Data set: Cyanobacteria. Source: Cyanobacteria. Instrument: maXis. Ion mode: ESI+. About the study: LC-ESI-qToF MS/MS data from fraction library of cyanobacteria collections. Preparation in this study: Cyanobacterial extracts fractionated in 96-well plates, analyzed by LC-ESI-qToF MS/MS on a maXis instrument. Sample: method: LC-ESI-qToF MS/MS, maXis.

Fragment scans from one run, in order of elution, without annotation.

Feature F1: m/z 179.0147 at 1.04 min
98.994 7
101.003 100
102.999 23
106.999 9
107.998 8
116.004 8
117.998 10
125.990 7
134.955 13
135.115 7
136.997 7
139.054 8
146.011 8
147.008 8
148.001 9
149.942 8
153.964 8
163.118 8

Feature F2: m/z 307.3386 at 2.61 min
123.117 51
123.953 16
136.972 30
149.137 19
152.151 16
163.153 16
177.162 19
191.143 16
214.991 21
230.969 26
232.029 21
235.744 20
241.102 17
252.964 22
261.216 18
262.218 16
305.112 20
305.158 100

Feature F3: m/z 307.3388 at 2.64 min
93.077 19
106.037 20
130.083 19
134.976 22
183.073 25
187.150 20
193.159 19
203.180 22
209.989 19
213.074 19
229.100 21
245.226 32
248.969 32
251.210 23
261.219 48
291.266 21
305.157 100
305.247 26

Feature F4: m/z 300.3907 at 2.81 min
141.098 41
164.042 40
199.055 33
199.762 33
202.168 32
207.213 32
225.105 43
235.162 46
238.086 38
240.989 42
245.088 33
253.214 100
254.081 32
263.727 32
281.034 36
282.901 31
283.176 84
297.131 49

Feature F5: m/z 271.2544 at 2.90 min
145.108 18
148.127 20
161.096 21
169.209 20
191.106 24
192.070 20
193.087 25
193.122 36
193.156 19
194.985 26
207.104 33
211.083 19
223.033 19
227.114 18
242.119 20
243.912 20
253.142 100
269.138 27

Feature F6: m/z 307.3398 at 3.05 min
109.103 15
121.063 19
129.053 14
133.036 14
136.976 13
137.015 13
157.098 21
171.080 12
173.129 12
175.154 14
181.105 12
184.122 12
189.060 12
228.069 13
245.118 22
259.165 12
294.941 15
305.136 100

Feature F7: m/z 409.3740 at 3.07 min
149.057 24
203.106 14
207.098 13
213.094 13
223.130 29
224.143 22
303.130 12
309.151 12
325.151 17
327.102 12
335.183 33
352.275 16
361.166 19
363.174 12
373.198 14
389.187 29
393.222 13
407.200 100

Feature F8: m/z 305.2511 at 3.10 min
154.996 54
155.108 88
167.057 60
169.103 59
173.063 84
177.124 54
179.036 58
196.048 56
199.077 64
201.075 63
203.102 58
207.101 58
223.965 56
228.159 66
261.107 67
288.171 62
303.120 100
303.162 56

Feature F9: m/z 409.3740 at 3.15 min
191.069 24
211.095 22
223.094 21
223.129 25
306.141 28
325.132 21
343.153 23
357.205 21
365.195 34
366.204 21
373.204 22
375.214 29
389.187 20
391.206 62
392.210 27
393.218 22
407.202 100
407.254 20

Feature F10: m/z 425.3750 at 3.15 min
121.096 70
125.056 65
145.061 75
167.081 69
177.097 69
179.065 64
223.132 90
237.070 98
239.133 71
243.108 68
248.147 69
292.064 70
293.132 63
297.115 100
379.112 64
379.172 93
388.185 70
409.221 73

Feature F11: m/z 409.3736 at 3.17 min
121.064 28
139.078 24
223.090 29
223.131 66
231.099 29
253.134 25
265.142 27
279.155 32
335.182 23
352.285 26
363.182 25
364.177 23
365.197 59
389.192 28
391.209 100
393.228 31
394.237 23
407.206 81

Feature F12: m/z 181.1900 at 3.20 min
101.003 27
107.086 46
108.094 12
119.088 24
121.102 26
122.009 11
128.060 16
130.077 19
135.116 100
137.132 12
139.073 16
140.994 16
145.101 34
156.982 12
158.048 13
163.112 81
164.115 16
169.899 14

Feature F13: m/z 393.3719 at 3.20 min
121.068 16
133.067 18
177.100 15
179.050 18
185.094 16
222.087 15
235.134 18
271.137 14
275.073 17
299.164 16
300.094 15
306.052 17
330.205 16
333.173 14
345.155 14
375.218 23
391.173 20
391.206 100

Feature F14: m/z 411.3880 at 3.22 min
193.116 4
223.093 6
223.132 4
233.116 9
249.143 7
308.158 3
318.179 11
319.178 5
335.182 7
347.178 4
363.171 6
365.195 19
366.193 5
377.227 4
391.206 8
393.227 5
394.231 4
409.219 100

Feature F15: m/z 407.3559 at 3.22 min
134.948 40
177.167 34
195.136 46
210.116 45
215.060 41
227.131 33
235.140 34
247.134 66
250.171 35
259.086 36
349.193 38
363.173 36
364.177 35
365.192 43
375.218 43
391.207 100
393.220 34
405.186 84

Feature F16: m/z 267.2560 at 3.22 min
109.062 40
159.080 38
160.058 45
170.053 34
175.147 40
177.090 54
178.068 46
192.057 42
199.103 36
219.090 59
219.141 34
221.116 42
223.134 100
229.080 34
235.158 36
239.212 48
253.084 45
265.145 74

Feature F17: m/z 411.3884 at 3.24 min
137.055 5
183.064 9
221.077 7
223.090 23
233.114 26
234.118 8
235.124 6
242.107 7
279.107 6
318.179 6
327.180 6
329.179 7
335.178 8
347.177 6
352.278 8
365.190 15
391.212 8
409.219 100

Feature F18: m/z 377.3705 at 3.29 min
165.057 28
168.070 26
171.119 34
193.069 38
201.090 28
203.005 30
206.109 26
209.111 26
210.102 29
229.071 30
243.106 32
286.121 29
309.025 28
313.177 26
347.176 32
357.200 30
375.171 54
375.212 100

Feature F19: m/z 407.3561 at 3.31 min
97.064 33
201.078 25
205.087 30
221.078 31
223.097 36
225.111 33
261.088 25
263.121 32
279.098 36
297.098 41
306.135 25
345.191 36
361.162 25
363.210 34
365.193 33
389.196 34
391.207 30
405.189 100

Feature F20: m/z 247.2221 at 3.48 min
130.075 12
135.083 12
136.993 13
144.059 11
153.122 9
179.037 9
180.093 9
181.004 11
181.130 9
182.085 9
185.083 9
193.085 10
198.024 11
201.161 11
205.120 11
214.107 12
226.121 12
245.077 100

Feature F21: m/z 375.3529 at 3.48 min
91.050 29
137.042 32
165.089 27
188.075 22
216.859 28
232.060 24
241.119 22
242.043 24
245.174 22
251.142 26
255.130 26
296.164 28
303.111 27
304.183 26
305.176 27
307.143 24
333.206 23
373.198 100

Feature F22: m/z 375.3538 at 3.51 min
111.046 40
147.041 23
148.119 23
161.128 22
166.075 24
215.113 21
217.135 24
227.110 24
239.121 25
243.135 26
287.039 25
295.157 22
306.171 23
315.153 39
331.147 22
353.905 26
373.200 100
373.259 23

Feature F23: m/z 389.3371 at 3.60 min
149.022 57
163.109 45
171.103 57
205.081 44
214.985 43
223.127 55
233.114 66
247.132 52
249.152 48
261.181 50
291.197 54
294.184 54
337.237 88
341.132 40
345.168 100
375.217 50
387.182 66
387.212 45

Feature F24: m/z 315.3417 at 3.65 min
55.078 43
107.084 87
140.145 50
141.089 44
171.037 48
190.042 42
191.138 42
223.145 68
231.908 43
237.147 90
249.153 43
251.170 44
253.148 46
254.185 49
272.092 45
313.141 43
313.178 79
313.205 100

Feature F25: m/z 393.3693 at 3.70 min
149.022 19
205.082 39
223.127 19
235.127 25
245.115 29
249.142 37
305.171 23
306.170 17
311.172 21
317.167 18
319.185 20
347.183 94
348.183 32
349.200 49
375.215 35
376.220 24
377.228 29
391.206 100

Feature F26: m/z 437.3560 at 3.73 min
97.068 62
108.047 61
145.102 57
153.090 62
169.078 56
179.111 63
197.006 73
201.045 57
212.909 57
219.144 53
233.155 53
249.145 65
291.086 59
337.228 58
339.182 58
349.165 100
435.236 66
435.281 66

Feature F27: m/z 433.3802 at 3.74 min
115.073 41
120.092 42
135.087 50
139.078 53
146.058 50
151.075 55
193.082 45
213.941 41
221.134 42
226.948 46
259.109 45
274.144 51
281.076 42
281.149 50
281.186 43
389.180 56
416.286 62
431.210 100

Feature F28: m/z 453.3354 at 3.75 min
176.080 73
181.093 69
194.096 72
207.145 78
223.070 66
228.097 72
237.082 73
247.127 82
249.152 65
273.107 66
279.068 62
332.161 65
342.157 74
375.213 100
404.222 69
407.214 64
411.193 66
451.240 88

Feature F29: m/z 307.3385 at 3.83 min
109.104 45
124.119 51
125.094 51
130.909 51
147.081 50
185.136 47
199.049 61
211.078 64
223.165 55
235.054 63
235.170 53
237.096 46
247.308 46
250.048 48
251.103 63
274.116 60
291.200 53
305.160 100

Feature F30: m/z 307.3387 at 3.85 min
109.063 20
123.051 28
123.964 20
152.116 21
159.113 23
163.147 22
179.108 24
199.153 23
214.987 21
230.253 21
230.966 23
231.090 23
245.219 21
250.148 21
261.219 35
289.176 53
302.151 22
305.160 100

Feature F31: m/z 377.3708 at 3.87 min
131.047 5
173.101 5
206.103 5
213.120 5
249.152 5
251.143 6
259.175 5
267.173 6
287.209 6
291.161 7
301.197 5
315.253 6
319.183 6
334.888 5
355.188 5
359.228 8
374.201 5
375.215 100

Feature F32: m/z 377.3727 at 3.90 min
105.069 3
131.088 5
157.098 3
167.070 3
169.121 3
173.101 3
193.092 3
217.086 3
265.143 4
275.933 3
279.162 3
289.180 6
300.102 3
318.180 4
331.086 4
343.229 5
359.188 3
375.215 100

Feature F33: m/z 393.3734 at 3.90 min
109.055 15
133.103 18
149.023 24
205.085 24
241.188 14
262.149 16
275.167 13
277.138 13
277.210 22
290.159 16
301.224 14
315.160 20
331.224 20
345.170 27
347.183 61
348.189 24
375.210 19
391.210 100

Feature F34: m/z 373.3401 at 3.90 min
119.085 27
121.063 27
157.105 28
167.072 27
178.073 24
193.164 26
199.111 24
233.102 24
247.179 25
249.198 25
277.217 25
289.181 28
302.288 25
313.188 24
319.228 27
331.223 35
359.218 24
371.186 100

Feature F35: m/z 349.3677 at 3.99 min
179.107 24
201.128 25
211.152 24
218.174 22
230.092 27
237.107 23
259.020 23
271.131 55
272.884 23
273.145 100
273.177 24
274.146 41
283.108 23
305.169 33
306.220 23
333.214 25
347.181 52
347.255 24

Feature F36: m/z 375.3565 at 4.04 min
111.114 27
129.073 25
143.082 29
177.047 28
246.119 39
274.201 28
288.173 27
293.227 34
303.122 26
305.170 26
317.152 26
329.184 30
330.171 25
359.078 28
359.208 39
359.252 28
360.248 29
373.201 100

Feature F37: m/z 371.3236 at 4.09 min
131.081 26
145.102 23
169.044 24
253.180 37
273.181 37
277.218 61
287.128 33
291.155 32
291.194 68
293.174 24
305.176 23
306.177 24
319.225 100
320.230 31
329.171 32
331.223 40
337.241 43
369.300 32

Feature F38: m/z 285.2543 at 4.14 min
110.110 19
119.088 21
125.099 20
159.118 23
189.162 32
199.129 19
207.174 31
209.098 20
209.159 25
212.208 19
219.994 18
237.148 100
238.151 21
253.210 21
255.109 19
257.247 29
259.129 18
265.185 49

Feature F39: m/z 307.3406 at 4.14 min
117.072 13
119.098 13
134.022 14
145.118 15
153.089 13
172.102 13
180.984 12
219.113 21
228.266 12
235.065 14
241.197 12
243.203 13
248.971 17
268.022 20
284.023 15
289.174 13
305.171 100
305.211 26

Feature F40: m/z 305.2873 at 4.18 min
111.118 52
155.040 62
159.112 57
159.129 68
187.147 56
190.167 69
207.144 69
210.084 49
215.143 53
228.221 54
240.079 61
241.079 68
257.054 55
257.192 57
261.196 60
282.105 49
285.279 66
303.235 100

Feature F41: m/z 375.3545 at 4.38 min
111.041 5
137.059 10
149.096 4
193.018 5
201.954 4
207.156 5
223.133 6
227.107 5
228.105 5
229.077 4
251.127 10
275.152 5
283.174 5
288.860 4
289.140 6
289.181 5
312.005 5
373.199 100

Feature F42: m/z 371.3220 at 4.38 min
137.053 57
149.132 57
179.065 68
189.165 77
205.022 55
206.961 55
217.157 62
249.148 61
251.167 63
253.198 67
265.142 57
277.076 57
291.195 100
291.987 72
295.188 63
320.988 60
324.280 62
350.282 65

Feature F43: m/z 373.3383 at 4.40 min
97.062 33
144.075 41
165.092 35
188.891 33
224.134 35
227.104 60
227.190 38
241.180 39
249.182 59
251.118 36
261.148 45
279.236 35
298.183 35
304.903 36
317.167 34
322.240 36
327.153 62
371.181 100

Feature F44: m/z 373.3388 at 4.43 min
120.095 21
125.094 19
137.056 30
146.107 20
166.135 19
187.151 20
205.128 24
223.166 20
227.100 26
249.154 21
256.143 19
275.937 20
279.162 25
288.173 19
291.193 31
312.936 20
337.233 27
371.183 100

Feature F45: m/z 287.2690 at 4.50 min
55.991 79
105.072 44
109.097 43
110.053 42
126.100 47
132.093 46
161.099 50
181.084 40
189.164 100
191.063 41
204.894 41
223.145 53
239.166 40
243.138 41
251.207 48
253.217 44
285.146 55
285.275 84

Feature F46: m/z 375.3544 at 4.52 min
125.025 5
143.076 5
173.129 7
174.071 7
181.082 7
205.113 5
210.116 6
223.129 9
231.138 5
251.175 6
279.156 11
315.161 5
321.898 5
336.215 5
359.214 6
373.198 100
373.271 8
373.327 5

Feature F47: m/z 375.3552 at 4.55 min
131.081 8
151.075 8
161.099 8
165.142 7
189.087 9
223.132 11
231.086 9
233.115 7
235.133 8
253.070 8
279.156 14
323.391 9
327.163 12
331.194 12
359.220 14
360.228 8
373.136 11
373.198 100

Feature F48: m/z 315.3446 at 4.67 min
107.090 25
111.042 28
123.077 25
125.060 24
135.008 29
155.112 27
166.952 27
173.113 28
176.156 29
178.025 37
193.120 28
201.126 26
226.009 25
230.957 42
258.278 31
297.182 45
313.181 41
313.209 100

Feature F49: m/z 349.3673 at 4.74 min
123.041 48
135.084 53
149.097 50
149.131 47
150.000 51
153.081 50
171.114 48
188.095 56
198.199 50
211.132 47
218.189 47
227.147 53
277.181 51
290.213 47
291.168 55
295.748 54
303.154 47
347.220 100

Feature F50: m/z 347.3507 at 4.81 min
107.051 60
111.114 69
131.011 72
134.108 65
159.906 68
185.106 74
211.116 67
234.986 68
267.143 59
268.994 63
285.148 70
289.154 100
290.953 76
301.211 64
307.207 64
308.275 72
345.083 68
345.241 80

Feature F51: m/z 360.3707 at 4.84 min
107.965 70
117.071 60
140.050 65
178.097 71
209.110 65
210.136 67
239.168 62
247.154 66
264.127 76
282.901 94
290.159 67
300.116 62
304.173 61
319.200 70
328.208 77
330.862 75
345.245 100
358.192 75

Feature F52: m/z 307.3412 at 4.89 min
123.081 77
123.117 72
157.106 67
158.967 72
171.002 77
203.177 88
226.895 65
236.101 65
237.138 65
246.232 77
251.197 77
263.165 70
264.208 96
286.962 100
305.157 77

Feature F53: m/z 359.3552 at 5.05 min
157.093 45
159.077 45
178.160 46
201.083 40
236.015 46
257.150 51
276.201 40
282.192 50
288.925 100
293.228 40
294.944 54
302.932 46
315.202 53
318.226 56
325.210 47
356.936 63
357.138 64
357.264 87

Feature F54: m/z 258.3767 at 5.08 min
127.098 82
128.055 89
137.057 71
138.135 77
143.080 79
158.044 100
163.011 81
165.047 79
165.164 74
168.085 84
180.136 73
185.135 77
197.191 92
201.089 81
214.916 73
215.142 100
256.261 87
256.302 76

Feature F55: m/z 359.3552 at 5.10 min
107.035 65
185.116 49
188.920 57
196.142 48
197.080 59
198.106 54
200.029 47
213.120 68
226.949 51
235.165 51
237.135 68
239.143 52
263.326 48
281.160 47
283.115 48
289.180 55
357.146 78
357.198 100

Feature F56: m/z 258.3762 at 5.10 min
154.931 83
159.114 63
162.975 75
188.092 85
203.026 95
215.140 71
217.074 93
219.098 61
229.136 61
230.258 68
234.977 100
239.022 83
241.218 83
256.305 46

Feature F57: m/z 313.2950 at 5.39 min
139.148 63
191.181 56
201.081 80
209.937 56
222.119 54
227.141 57
229.076 80
236.165 54
237.224 52
247.242 52
249.148 56
255.198 56
265.118 54
274.907 54
281.040 74
287.070 59
311.167 99
311.287 100

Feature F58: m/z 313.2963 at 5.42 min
143.095 58
163.148 67
181.080 57
183.070 54
203.963 62
204.185 59
225.895 53
230.894 71
247.079 53
264.120 84
266.214 57
280.167 82
285.282 57
297.241 51
305.932 54
311.160 59
311.187 100
311.216 57

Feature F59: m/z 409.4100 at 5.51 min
133.066 51
171.059 33
206.900 36
213.163 35
215.035 41
240.033 38
276.237 38
279.155 100
280.165 35
281.173 37
283.946 36
285.131 34
307.217 38
333.215 37
350.887 40
360.894 42
371.154 34
389.231 38

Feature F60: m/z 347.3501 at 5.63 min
156.911 27
173.132 31
175.117 27
177.087 27
193.123 27
197.125 26
249.183 26
257.148 26
259.742 31
263.179 27
291.140 26
301.207 34
317.000 38
339.195 34
344.695 37
345.170 26
345.204 100
345.254 27

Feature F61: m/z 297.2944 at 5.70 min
103.044 71
107.963 86
121.101 70
134.980 70
141.067 89
147.083 100
163.143 92
179.142 71
205.124 73
217.154 68
220.933 89
233.066 71
257.251 98
258.285 87
274.017 86
277.214 75
295.184 81
295.239 71

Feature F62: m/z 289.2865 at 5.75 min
105.069 34
125.094 36
156.107 36
160.136 35
181.119 38
191.142 45
203.972 44
220.934 55
235.111 34
242.175 36
252.090 39
253.143 34
261.142 34
273.216 100
286.309 53
287.158 38
287.309 73
289.283 52

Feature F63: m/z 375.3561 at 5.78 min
101.003 33
149.059 18
211.106 19
223.129 19
234.164 19
247.900 19
248.150 20
265.206 18
271.165 24
275.214 20
299.162 34
329.172 68
331.188 100
332.201 21
335.197 19
345.889 18
358.205 20
360.223 23

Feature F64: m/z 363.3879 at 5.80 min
137.097 13
165.126 23
183.111 13
189.101 15
195.099 13
219.096 16
221.124 14
255.176 14
259.136 13
277.141 35
286.311 13
289.188 14
299.207 16
311.133 15
315.189 22
335.026 19
352.881 13
361.235 100

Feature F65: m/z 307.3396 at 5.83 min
95.090 16
121.098 18
125.094 20
137.097 19
149.025 16
183.102 20
191.142 16
198.132 16
223.122 17
230.893 26
231.177 19
231.964 17
246.863 20
264.254 19
275.058 18
282.921 16
305.155 89
305.208 100

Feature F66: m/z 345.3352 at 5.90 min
98.975 43
105.033 44
105.074 50
155.086 43
159.112 56
161.136 44
162.067 43
177.163 41
211.094 55
235.136 50
240.225 43
247.123 47
256.175 41
283.082 43
299.209 44
302.171 42
307.130 51
343.237 100

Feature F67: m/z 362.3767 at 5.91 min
124.074 41
129.073 31
133.107 28
135.089 42
137.097 40
141.013 35
154.938 27
158.964 34
177.914 33
202.870 27
213.134 31
289.191 39
301.189 41
307.130 35
318.223 30
343.219 27
359.222 31
360.223 100

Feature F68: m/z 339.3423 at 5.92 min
143.109 39
145.102 60
165.052 53
202.163 39
209.150 32
235.166 34
237.148 35
239.183 50
255.179 34
258.086 33
270.978 48
273.184 34
291.192 100
305.210 33
319.221 35
321.199 48
337.104 78
337.191 35

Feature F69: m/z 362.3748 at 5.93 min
110.034 35
143.095 43
159.120 33
196.907 51
226.952 35
232.073 35
250.182 36
278.000 35
293.940 40
317.209 37
328.928 45
341.231 38
343.216 35
345.138 42
349.287 32
359.166 42
359.232 38
360.224 100

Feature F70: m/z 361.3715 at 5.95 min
45.993 11
90.979 13
141.072 8
145.963 10
191.101 8
197.080 10
213.129 10
226.957 8
227.060 10
261.148 10
277.135 9
315.199 8
323.233 11
331.992 9
345.194 8
359.083 9
359.218 100
359.293 8

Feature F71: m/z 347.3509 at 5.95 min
105.090 56
109.068 51
136.055 65
165.126 54
177.163 45
209.156 46
213.117 51
219.096 43
239.196 58
241.172 44
256.182 49
291.109 49
301.224 44
307.137 65
336.838 49
345.164 44
345.197 48
345.240 100

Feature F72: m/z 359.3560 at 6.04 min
127.109 21
141.072 20
149.017 22
156.951 18
158.022 19
158.969 19
163.062 18
209.124 19
215.137 18
219.095 20
221.064 26
263.163 37
287.171 18
308.282 20
313.206 21
335.160 21
357.202 100
357.243 39

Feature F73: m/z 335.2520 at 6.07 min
119.086 37
131.083 32
175.072 29
177.203 27
196.120 28
199.110 33
211.144 28
223.131 26
239.162 24
263.161 26
273.179 26
275.194 30
279.175 26
287.110 24
292.200 26
319.239 24
333.199 66
333.236 100

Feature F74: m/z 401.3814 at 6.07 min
100.074 60
107.084 60
151.038 52
179.059 51
207.098 56
264.018 73
273.111 57
275.933 52
284.943 60
288.129 57
299.114 57
301.214 100
324.229 65
327.231 58
341.136 52
359.045 59
381.129 73
399.282 52
